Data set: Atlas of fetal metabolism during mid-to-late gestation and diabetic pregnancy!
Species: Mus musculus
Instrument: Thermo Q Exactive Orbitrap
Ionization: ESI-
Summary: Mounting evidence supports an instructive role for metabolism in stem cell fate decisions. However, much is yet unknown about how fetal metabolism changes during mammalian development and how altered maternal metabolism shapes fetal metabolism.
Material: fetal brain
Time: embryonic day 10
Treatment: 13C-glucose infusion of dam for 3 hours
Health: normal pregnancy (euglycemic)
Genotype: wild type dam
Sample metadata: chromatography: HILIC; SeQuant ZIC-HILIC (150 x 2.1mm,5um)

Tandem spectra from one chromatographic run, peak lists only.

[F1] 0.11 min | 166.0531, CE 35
166.0530:100 79.9559:34 68.9943:5 80.9637:3 122.9661:2

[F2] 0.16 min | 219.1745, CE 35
219.1746:100 219.0936:1 219.2679:1 219.1382:1 219.2202:1 219.1157:1

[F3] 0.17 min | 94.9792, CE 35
76.9686:100 94.9791:79

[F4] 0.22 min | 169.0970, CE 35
169.0969:100 71.0122:5 125.0960:4 82.0282:3 51.9067:3 71.0003:3

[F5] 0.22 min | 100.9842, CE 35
56.9944:100 60.9917:52 99.0414:5 61.9868:3

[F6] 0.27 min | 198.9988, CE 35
128.9954:100 68.9943:23 58.9924:20 146.9863:12

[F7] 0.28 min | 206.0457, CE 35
166.0531:100 79.9558:7

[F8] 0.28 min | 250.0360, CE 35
166.0531:100

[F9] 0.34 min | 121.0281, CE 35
121.0281:100 93.0330:26 91.2413:12 114.4467:9 65.2581:7 55.5731:7

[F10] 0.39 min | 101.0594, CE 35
60.0077:100 59.0125:52 57.0331:45 59.0238:17 59.0487:9

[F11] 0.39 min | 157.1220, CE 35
157.1221:100 90.9699:32 113.0592:11 113.0964:4 70.9913:3

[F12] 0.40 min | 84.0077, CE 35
76.7760:100 70.2046:99 61.5670:95 57.3814:93 56.9253:88

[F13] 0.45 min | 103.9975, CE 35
60.0077:100 69.2777:4 79.1715:3 84.6322:3 50.1239:3 51.0280:3

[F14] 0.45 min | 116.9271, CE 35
116.9270:100 60.9917:58 73.0281:36 72.9682:22 99.9241:20 74.9925:5 59.0124:4 55.0312:3

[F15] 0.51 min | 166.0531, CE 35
166.0530:100 79.9559:34 68.9943:4 80.9637:3 122.9665:1

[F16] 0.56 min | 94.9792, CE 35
76.9686:100 94.9791:74

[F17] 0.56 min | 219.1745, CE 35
219.1746:100 219.2591:1 219.1401:1 219.0806:1 219.2193:1 219.1147:1

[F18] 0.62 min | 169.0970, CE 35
169.0970:100 125.0956:5 71.0122:4 142.9976:3 81.9514:3

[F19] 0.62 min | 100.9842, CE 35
56.9944:100 60.9917:52 99.0413:7

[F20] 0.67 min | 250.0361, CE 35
166.0531:100

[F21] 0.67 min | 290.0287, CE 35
166.0532:100 91.2444:10 250.6913:8 222.6202:8 214.9843:7 75.1710:6 63.0487:6 61.2256:6

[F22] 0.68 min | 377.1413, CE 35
166.0531:100 79.9558:4

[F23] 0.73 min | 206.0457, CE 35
166.0530:100 79.9559:5

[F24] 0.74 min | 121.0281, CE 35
121.0282:100 93.0334:32 79.9561:24 94.9915:12 74.9610:9 51.0299:9

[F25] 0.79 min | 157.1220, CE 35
157.1221:100 90.9700:38 113.0594:15 93.9101:3 111.0005:3

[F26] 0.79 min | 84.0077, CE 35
63.7114:100 65.3540:97 57.7979:82

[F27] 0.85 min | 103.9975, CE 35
60.0077:100 103.9974:4 66.1901:4 85.6202:4 91.7846:3 91.1852:3 59.0126:3

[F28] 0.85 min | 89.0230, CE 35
89.0230:100 73.0102:4 62.9619:4 74.9893:4

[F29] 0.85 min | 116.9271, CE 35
116.9270:100 60.9917:83 73.0280:55 72.9684:30 99.9241:19 106.9436:6 99.8738:6

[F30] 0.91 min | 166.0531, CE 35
166.0530:100 79.9559:34 68.9943:5 80.9637:3 122.9660:1
